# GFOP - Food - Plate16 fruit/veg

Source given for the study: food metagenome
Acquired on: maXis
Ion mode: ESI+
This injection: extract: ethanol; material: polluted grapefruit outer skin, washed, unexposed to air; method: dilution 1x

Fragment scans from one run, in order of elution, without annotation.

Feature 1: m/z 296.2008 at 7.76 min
107.0487:16 119.0492:14 130.0629:5 163.0384:100 164.0422:11 172.0736:6 294.3177:7

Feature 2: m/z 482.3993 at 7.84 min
135.1173:1 170.9787:1 209.1386:2 220.1352:2 221.1403:1 288.1920:1 290.2107:2 302.2096:2 318.2434:1 330.2361:1 332.2542:2 333.2617:1 339.2858:1 344.2654:1 346.2740:1 398.3029:1 398.3799:1 437.2007:2 479.3587:1 480.3793:3 480.5495:1 482.3990:100

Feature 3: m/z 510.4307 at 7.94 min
424.3944:16 425.3976:5 426.4002:1 508.4150:1 510.4310:100

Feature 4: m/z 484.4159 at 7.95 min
148.9978:3 155.0108:1 250.1811:1 288.1977:1 314.2877:1 339.2900:6 340.2899:1 396.3646:1 398.3782:24 399.3177:1 399.3823:7 400.3787:1 404.3471:1 437.2090:1 481.3859:7 481.5536:1 482.3945:7 484.4152:100

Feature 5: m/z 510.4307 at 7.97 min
87.0443:1 424.3942:18 425.3973:6 426.4011:1 510.4308:100

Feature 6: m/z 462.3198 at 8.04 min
93.0686:6 95.0855:5 97.0998:5 98.9842:29 109.0958:6 123.1125:5 127.0158:27 135.1125:9 149.1331:7 155.0099:50 183.0408:65 184.0445:5 201.0534:14 209.2127:5 244.2073:5 339.2881:100 340.2918:15

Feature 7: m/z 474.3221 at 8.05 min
81.0696:7 121.0656:4 134.0603:3 135.1145:3 137.1312:14 147.1156:4 218.1547:3 232.1703:6 246.1855:4 260.1606:4 276.1966:5 292.1917:6 302.1742:4 320.1869:5 356.2947:13 357.3020:7 384.2934:5 412.3190:7 446.3288:5 471.4231:14 472.4055:5 474.3207:100

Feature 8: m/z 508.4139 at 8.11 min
133.0865:1 242.1901:1 276.1956:2 316.2271:6 317.2292:1 318.2445:1 328.2258:2 329.2310:1 330.2442:1 338.2827:1 356.2553:1 382.2747:1 422.3785:11 423.3813:4 424.3227:1 424.3924:2 430.3689:2 508.4147:100

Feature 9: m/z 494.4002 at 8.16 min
137.1318:2 158.0817:2 198.1867:3 252.1935:2 296.2346:2 302.2115:2 314.2136:5 340.2157:2 342.2413:2 356.2545:2 368.2590:2 406.3306:2 410.3089:2 410.3768:8 411.3792:3 412.3169:2 448.2487:2 476.3358:2 478.3497:3 492.3266:3 492.4193:5 494.3996:100

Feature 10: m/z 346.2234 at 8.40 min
59.9926:6 69.0692:3 83.0875:4 116.0254:4 116.0524:69 117.0561:5 128.1437:7 148.0258:3 172.0870:3 172.1158:100 173.1176:6 174.1141:4 204.0872:16 222.0972:38 223.0977:3 224.0944:4

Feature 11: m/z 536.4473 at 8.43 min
450.4094:12 451.4119:4 452.4172:1 534.4291:2 536.4460:100

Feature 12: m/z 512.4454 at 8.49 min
199.1099:1 203.0528:1 240.1985:1 342.3164:1 426.4094:17 427.4119:6 428.4223:1 509.4180:1 510.4290:4 512.4464:100

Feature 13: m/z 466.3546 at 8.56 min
95.0840:41 155.0128:87 168.1756:99 183.0406:33 224.2045:37 242.2862:45 274.2163:52 341.3071:100 376.3187:33 464.3388:38 466.3555:69

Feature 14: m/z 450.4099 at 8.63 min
155.0080:2 216.1756:2 228.1789:2 250.1818:4 256.2090:2 258.2195:13 259.2279:4 260.2351:5 270.2206:4 282.2875:2 296.2385:2 298.2492:3 300.2839:2 324.2708:4 338.2966:2 352.2933:2 367.3221:2 368.3317:7 383.3542:7 384.3569:2 448.3031:2 450.4093:100

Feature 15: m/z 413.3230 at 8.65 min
121.0633:19 152.1046:4 381.0582:6 413.3245:100

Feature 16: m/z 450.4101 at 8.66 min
98.9831:4 128.0720:3 155.0125:9 183.0415:3 214.1581:3 217.1770:3 250.1780:12 258.2233:19 260.2355:4 272.2386:3 282.2793:6 284.2383:3 294.1670:3 298.2545:3 300.2878:6 314.2832:4 324.2676:3 366.3076:3 368.3332:5 382.3489:5 383.3553:9 450.4084:100

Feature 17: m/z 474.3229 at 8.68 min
81.0712:5 95.0850:5 121.0658:4 137.1316:13 163.1496:4 220.1695:15 246.1484:5 246.1854:5 258.1817:9 276.1971:23 292.1939:9 302.1817:5 303.1754:4 320.1852:23 321.1870:5 390.3679:6 397.3313:6 446.3298:7 471.4230:4 472.4200:6 472.4491:10 474.3203:100

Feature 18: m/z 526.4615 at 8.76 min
224.0066:1 225.0150:1 309.0781:1 440.4253:16 441.4294:5 442.4297:1 523.2707:4 523.4343:3 523.6013:4 524.2682:3 524.4464:2 524.5938:1 526.4633:100

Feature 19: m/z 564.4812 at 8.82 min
87.0437:1 144.0791:3 244.2067:4 282.2810:2 311.3123:1 368.3308:2 422.3806:6 424.3913:1 476.4277:2 478.4406:10 479.4440:3 485.3781:3 561.4440:2 562.4612:20 564.4773:100

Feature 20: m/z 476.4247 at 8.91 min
121.0644:4 296.2378:4 307.1126:3 412.3872:3 474.4114:3 476.4246:100

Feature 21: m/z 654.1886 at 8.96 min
477.3284:3 494.1472:8 496.1436:4 520.1298:9 521.1478:4 522.1330:5 537.1693:4 542.4659:3 594.1670:100 595.1714:40 596.1735:36 597.1672:12 651.5021:3 654.1862:3

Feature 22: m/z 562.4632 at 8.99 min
87.0452:1 123.1182:1 208.2052:1 352.3069:1 394.2699:1 437.3299:1 476.4233:8 477.4296:4 478.4409:4 479.4400:1 560.4449:2 562.4622:100

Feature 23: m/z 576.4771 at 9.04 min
328.2263:3 341.0689:1 371.1103:9 372.1172:2 438.3487:3 490.4433:6 491.4438:2 573.3786:5 573.4954:3 574.3815:4 574.4584:6 576.4768:100

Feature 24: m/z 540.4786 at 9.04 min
224.0061:3 225.0182:5 309.0714:5 310.0764:3 333.1976:2 335.2559:2 454.4419:15 455.4499:3 472.3427:2 537.2827:53 538.2851:33 538.4606:5 540.4765:100

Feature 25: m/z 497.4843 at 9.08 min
69.0694:2 70.0657:4 83.0852:3 97.1021:2 98.0965:4 137.1310:2 138.1279:5 206.1886:7 208.2063:100 209.2090:19 242.2833:3 262.2517:19 263.2534:4 344.3325:43 345.3357:16 415.4139:2 426.4086:2 494.4727:5 494.5684:93 495.4856:3 495.5699:60 497.4812:42

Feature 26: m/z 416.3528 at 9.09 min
93.0713:3 103.0542:5 121.0647:100 121.1034:2 122.0686:8 137.1337:2 152.1076:45 153.1101:4 296.2963:4 322.3092:4 361.0904:3 389.0870:15 390.0937:2 404.1053:3 416.3533:58

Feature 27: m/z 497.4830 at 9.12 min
70.0655:3 95.0835:2 109.1029:1 137.1305:2 138.1284:4 163.1482:2 206.1895:5 208.2060:100 209.2091:15 262.2529:20 263.2573:3 344.3310:48 345.3323:13 346.3441:1 415.4039:2 416.4094:2 426.4027:3 427.4189:1 494.5665:54 495.4940:1 495.5696:37 497.4834:55

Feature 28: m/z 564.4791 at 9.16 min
231.0273:13 232.0370:3 254.0194:4 282.2815:4 299.0928:3 310.3132:3 339.0811:4 423.3454:5 476.4287:14 477.4319:5 478.4425:8 479.4427:3 481.4655:3 562.3917:5 562.4627:100 564.4779:93

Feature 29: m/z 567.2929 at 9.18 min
231.0254:2 238.9948:9 239.9978:1 254.0190:16 255.0268:7 256.0263:2 257.0052:4 272.0289:4 273.0341:1 282.2910:1 310.3101:1 335.2561:2 339.0840:6 340.0898:3 478.4418:3 480.4588:2 564.3791:1 564.4764:23 565.4819:7 567.2928:100

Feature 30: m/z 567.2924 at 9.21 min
254.0181:10 257.0057:4 310.3159:7 315.2693:4 339.0817:8 478.4435:6 480.4600:4 564.3834:6 564.4764:100 565.4836:37 567.2930:34
